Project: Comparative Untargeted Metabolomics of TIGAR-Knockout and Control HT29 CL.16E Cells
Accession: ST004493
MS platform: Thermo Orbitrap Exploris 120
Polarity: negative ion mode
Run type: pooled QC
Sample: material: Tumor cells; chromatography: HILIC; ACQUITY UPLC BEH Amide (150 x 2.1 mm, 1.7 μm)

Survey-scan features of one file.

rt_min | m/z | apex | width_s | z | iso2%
1.37 | 125.0164 | 1.7e7 | 3 | - | -
1.37 | 184.9612 | 9.1e6 | 2 | - | -
1.39 | 112.9856 | 8.5e7 | 2 | - | -
1.40 | 313.2385 | 3.9e7 | 2 | 1 | 2
1.40 | 481.1632 | 1.9e7 | 1 | 1 | 33
1.40 | 349.2144 | 7.9e6 | 2 | 1 | 32
1.40 | 748.5290 | 1.2e7 | 1 | 1 | 11
1.40 | 746.5133 | 1.1e7 | 1 | 1 | -
1.40 | 774.5446 | 7.6e6 | 2 | 1 | 20
1.40 | 720.4976 | 5.4e6 | 1 | 1 | -
1.41 | 764.5241 | 8.0e6 | 2 | 1 | -
1.41 | 762.5081 | 7.3e6 | 2 | 1 | -
1.41 | 329.2335 | 6.2e6 | 2 | 1 | -
1.41 | 885.5500 | 1.6e7 | 2 | 1 | -
1.41 | 883.5342 | 1.1e7 | 2 | 1 | -
1.42 | 112.9856 | 4.4e7 | 2 | - | -
1.43 | 324.2312 | 6.0e6 | 2 | 1 | 39
1.49 | 112.9856 | 6.7e7 | 3 | - | -
1.53 | 112.9856 | 6.6e7 | 4 | - | -
1.57 | 112.9856 | 6.1e7 | 7 | - | -
1.58 | 125.0164 | 6.4e6 | 14 | - | -
1.61 | 196.0171 | 1.6e7 | 5 | 1 | 35
1.71 | 112.9856 | 2.9e7 | 2 | - | -
1.76 | 112.9856 | 2.2e7 | 3 | - | -
1.77 | 401.0873 | 2.1e7 | 3 | 1 | 3
1.80 | 112.9856 | 1.9e7 | 4 | - | -
1.83 | 341.2326 | 7.9e6 | 3 | 1 | 2
1.86 | 625.3209 | 8.7e6 | 12 | 1 | 34
1.87 | 311.2229 | 6.0e6 | 2 | 1 | -
1.91 | 669.3472 | 1.4e7 | 6 | 1 | 32
1.94 | 714.3767 | 5.6e6 | 9 | - | -
1.95 | 713.3733 | 1.6e7 | 8 | - | -
1.98 | 757.3994 | 1.6e7 | 9 | - | -
2.00 | 758.4029 | 5.7e6 | 9 | - | -
2.04 | 801.4258 | 1.2e7 | 11 | 1 | 32
2.09 | 625.3208 | 9.8e6 | 4 | 1 | 31
2.09 | 845.4518 | 9.6e6 | 12 | 1 | 33
2.16 | 669.3472 | 1.3e7 | 4 | 1 | 29
2.17 | 889.4781 | 5.7e6 | 13 | 1 | 33
2.21 | 713.3734 | 1.6e7 | 5 | 1 | 32
